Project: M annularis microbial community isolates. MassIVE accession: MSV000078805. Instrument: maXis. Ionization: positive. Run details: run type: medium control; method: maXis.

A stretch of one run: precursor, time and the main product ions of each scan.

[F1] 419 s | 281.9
260.9:100 269.9:62 270.9:61 261.9:55 242.9:54 183.9:52 205.0:50 232.4:50 206.9:49 219.9:49 202.0:48 250.0:47 225.9:45 251.9:44 233.9:44 100.1:43 254.9:42 219.3:40 264.9:39 269.9:39 178.9:38 261.4:38 139.1:38 185.1:38 269.0:37 270.6:37 251.1:36 253.6:34

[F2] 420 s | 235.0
234.9:100 231.9:53 170.9:50 195.9:50 211.5:50 182.9:48 200.9:48 195.9:47 211.9:46 218.9:45 201.4:44 212.9:44 194.0:43 175.0:42 107.4:40 208.9:40 165.9:39 194.9:39 214.9:39 178.9:38 152.1:37 232.9:37 212.1:36 167.9:34 195.1:33 213.9:33 235.2:33 142.0:32

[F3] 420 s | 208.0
185.0:100 159.5:62 183.9:62 144.0:57 157.9:57 194.6:57 155.0:56 176.0:56 175.0:55 195.0:53 173.4:52 186.0:52 191.9:51 119.1:49 148.9:48 203.6:48 121.0:47 170.0:47 194.9:47 167.0:46 195.1:46 167.4:45 155.5:42 99.0:40 134.9:38 186.5:38 193.0:38 139.8:37

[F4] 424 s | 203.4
185.0:100 191.9:57 161.0:56 193.5:56 191.5:55 165.0:54 142.6:46 114.0:44 174.4:44 183.9:44 123.1:42 162.0:42 123.0:41 144.0:38 177.5:35 183.0:34 201.0:32 171.0:31 142.1:31 179.1:19

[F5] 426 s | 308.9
309.1:100 103.6:55 222.9:53 309.2:53 232.9:52 229.4:50 134.9:49 235.9:47 239.4:45 247.0:45 287.9:42 269.9:41 288.1:40 306.3:40 244.0:39 257.0:39 256.2:38 261.1:38 306.9:38 266.9:36 283.9:35 287.0:35 304.4:35 156.9:34 250.9:34 156.0:32 308.9:30 215.0:29

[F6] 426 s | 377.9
352.9:100 272.9:69 304.9:50 332.5:50 377.9:41 343.4:38 341.9:35 205.9:34 377.9:34 327.8:33 314.2:32 316.9:31 326.9:31 330.9:31 354.9:30 330.2:30 241.1:29 323.2:29 329.9:29 353.4:29 321.4:28 333.4:28 346.9:28 331.2:28 334.4:28 290.9:27 295.2:26 334.6:26

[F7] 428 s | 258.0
234.9:100 193.0:66 205.9:66 242.9:66 164.0:63 244.0:59 258.0:58 231.9:54 224.4:52 220.9:51 175.9:49 161.0:48 216.0:46 198.9:45 161.1:44 193.9:44 216.9:43 217.0:43 255.0:43 194.0:42 214.9:42 237.9:42 186.9:41 219.4:40 253.0:38 236.9:37 240.0:36 198.0:35

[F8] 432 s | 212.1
166.9:100 191.9:77 143.0:69 126.9:68 175.9:67 169.1:62 185.0:62 182.9:60 175.0:56 194.0:53 201.9:51 191.9:49 111.7:48 178.1:48 176.0:47 121.0:46 157.9:46 184.9:46 157.9:45 171.0:45 183.1:44 185.1:40 202.9:40 126.0:39 134.9:34 199.1:34 196.9:27 192.5:19

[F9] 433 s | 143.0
126.0:100 104.0:78 122.0:73 102.0:61 132.0:57 143.0:55 134.0:50 125.0:48 115.9:42 116.0:42 101.9:36 123.0:35 98.8:32 117.4:13 126.2:5

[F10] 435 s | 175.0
175.0:100 157.0:90 159.0:65 158.0:62 134.0:57 139.0:57 107.0:50 163.9:48 116.9:47 165.1:47 152.3:45 165.0:45 159.5:43 117.0:40 121.0:39 132.0:39 135.0:39 131.0:38 144.0:38 163.0:37 117.0:35 165.0:35 173.5:34 126.0:34 98.0:31 155.0:31 146.5:31 134.9:30

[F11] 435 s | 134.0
125.0:100 116.9:70 134.0:70

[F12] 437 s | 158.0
134.0:100 117.0:93 116.9:60 147.0:52 143.0:48 107.0:47 143.5:47 144.0:41 101.9:39 134.9:38 98.0:35 158.0:35 135.0:32 121.0:28 145.4:27 109.4:24 143.2:24 156.1:24 116.0:22 143.8:17 126.0:15 143.7:9 144.5:7

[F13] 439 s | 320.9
290.9:100 305.4:45 277.1:43 192.9:40 250.9:39 289.9:37 258.9:36 281.9:34 227.0:33 269.9:32 318.7:32 290.9:31 157.6:31 279.2:31 294.0:30 311.4:30 232.9:29 284.1:29 300.9:28 302.0:28 299.9:27 122.1:27 233.9:26 319.0:26 291.9:25 271.0:24 246.9:22 272.4:22

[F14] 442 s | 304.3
304.3:100 287.9:44 272.9:42 242.9:41 262.4:41 240.9:40 298.4:40 190.9:39 263.9:39 290.9:37 192.9:36 262.9:34 264.7:34 256.6:32 203.0:31 256.9:31 239.1:30 259.0:30 263.9:29 213.0:28 264.4:28 281.9:28 245.9:26 256.9:25 265.9:25 276.9:25 261.2:24 292.9:24

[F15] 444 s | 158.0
107.5:100 158.1:74 143.0:62 134.5:51 117.0:47 134.9:46 143.5:43 133.9:41 107.0:40 129.0:39 134.0:37 125.0:36 113.7:35 125.0:33 136.0:29 114.0:24 126.9:13 116.9:12 116.2:7

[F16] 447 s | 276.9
234.9:100 198.9:81 216.9:69 253.0:53 236.9:45 269.9:44 248.9:39 249.9:39 261.4:39 233.9:36 194.9:35 136.7:34 199.9:34 236.0:34 252.9:34 212.9:33 232.4:33 180.9:32 203.9:32 230.9:32 277.1:32 236.9:31 222.9:30 223.9:30 251.9:30 254.9:29 199.0:27 189.6:27

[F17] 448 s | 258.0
216.9:100 234.9:67 198.9:35 213.0:29 234.5:29 131.1:27 157.1:26 217.1:24 158.9:23 230.9:23 112.9:22 152.4:22 237.0:22 224.4:22 212.9:21 253.0:21 217.0:21 232.0:20 250.9:20 172.5:20 218.9:20 237.0:20 254.9:20 228.1:19 190.2:18 212.9:18 217.5:18 252.9:18

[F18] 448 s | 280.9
260.9:100 224.4:73 250.5:66 281.2:60 269.9:58 237.0:56 212.9:55 270.9:54 166.4:53 111.4:49 253.1:49 144.0:48 271.9:48 228.1:46 235.0:46 249.0:46 184.9:44 195.9:43 235.9:40 265.5:39 223.1:38 276.6:38 206.9:37 238.1:35 141.1:34 246.4:34 266.0:33 180.9:32

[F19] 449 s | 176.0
157.0:100 158.0:81 130.1:77 159.0:53 139.0:52 129.0:46 140.0:43 136.5:41 175.9:41 176.0:35 117.2:34 159.1:34 116.0:28 139.0:25 160.4:25

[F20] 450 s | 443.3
443.3:100 413.6:66 232.9:65 443.2:58 328.9:56 271.0:53 358.0:52 370.8:51 382.0:51 405.9:51 244.8:49 379.9:49 304.9:48 443.2:47 264.8:46 364.9:43 335.9:42 373.9:41 400.3:41 429.4:41 292.4:40 315.8:38 348.9:38 443.3:35 341.2:33 443.1:28 436.9:27 173.0:20

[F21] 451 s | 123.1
106.1:100 108.1:100 120.1:82 123.1:80 121.0:57 123.0:43 107.1:20

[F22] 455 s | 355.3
355.3:100 244.3:37 213.9:36 298.5:34 338.9:34 297.9:29 330.9:28 306.9:27 99.0:27 220.9:27 302.4:25 337.9:25 276.0:25 294.9:25 325.1:25 307.9:24 313.3:24 316.9:24 287.2:24 350.6:23 355.1:22 257.8:22 308.9:22 326.9:20 322.3:17 314.9:16 220.9:9 301.4:9

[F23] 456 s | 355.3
355.3:100 338.9:32 294.4:31 297.9:31 330.6:31 307.9:30 346.4:30 304.9:28 317.5:28 312.9:28 297.9:27 244.4:26 288.9:26 268.9:25 317.9:25 159.4:25 218.9:25 308.9:25 329.9:25 285.2:24 297.2:24 322.7:24 327.9:24 336.9:24 347.1:24 275.4:23 301.5:23 313.2:23

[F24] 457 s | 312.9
251.9:100 258.9:75 257.9:56 294.9:53 313.3:52 167.3:50 304.9:50 276.0:50 294.3:49 276.9:46 288.4:45 137.8:42 225.2:42 241.1:42 263.6:42 308.9:42 307.2:41 248.9:38 271.9:38 292.9:36 227.9:35 272.9:35 273.9:35 217.9:32 311.3:32 239.9:28 291.4:27 305.9:26

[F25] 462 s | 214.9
213.1:100 193.6:80 191.9:71 201.0:67 126.0:66 203.1:62 184.9:61 210.0:60 182.9:58 141.7:56 105.1:54 161.6:52 165.9:52 176.6:51 173.1:50 170.1:49 201.4:49 212.9:47 96.9:38 197.1:38 175.0:34 185.1:34 186.9:34 199.0:33 153.0:32 97.9:29 134.9:28 200.1:28

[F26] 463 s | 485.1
485.1:100 464.9:50 419.2:41 485.2:40 232.9:32 446.9:32 394.8:30 482.3:30 482.8:30 332.9:30 433.8:27 398.9:27 465.9:27 349.6:26 410.2:26 462.9:26 343.3:24 314.9:24 384.0:24 113.1:23 269.1:23 320.9:23 390.0:23 430.3:23 447.9:23 285.6:22 342.0:22 424.2:22

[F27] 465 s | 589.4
589.4:100 432.9:61 458.9:61 263.4:55 445.2:52 581.2:48 363.8:47 589.3:44 454.8:41 552.8:41 477.3:37 509.8:35 513.1:35 500.8:34 343.9:33 589.4:33 508.8:32 530.1:32 362.8:30 529.8:30 541.2:29 587.4:29 522.8:27 524.3:26 558.8:26 550.5:25 526.8:24 582.3:21

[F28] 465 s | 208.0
176.0:100 190.1:61 188.0:55 165.9:53 194.0:52 202.9:51 208.1:50 203.0:47 176.9:46 162.0:43 178.0:39 185.0:38 167.0:37 176.1:34 178.2:32 194.9:32 181.1:31 208.0:31 164.6:29 175.0:28 193.0:24 208.2:23 144.0:20 166.8:20 172.1:5

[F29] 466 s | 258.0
253.0:100 235.0:64 214.9:61 218.9:61 195.9:58 216.9:56 236.9:56 194.9:54 235.9:52 213.9:50 251.9:50 258.0:50 160.9:49 258.2:49 223.5:48 186.4:47 212.9:43 158.9:39 256.3:39 256.3:39 248.9:36 255.0:34 255.4:34 218.0:32 221.9:29 228.9:29 130.1:28 258.2:22

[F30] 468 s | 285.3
269.9:100 244.9:66 254.9:50 210.9:48 219.5:48 235.4:47 251.4:46 271.1:46 281.6:45 198.9:42 270.9:42 151.1:40 209.0:40 250.9:40 261.4:39 191.1:38 222.9:37 244.4:37 235.0:35 285.4:32 260.9:31 277.7:31 197.0:30 213.7:30 283.3:30 222.4:29 236.9:29 271.9:29
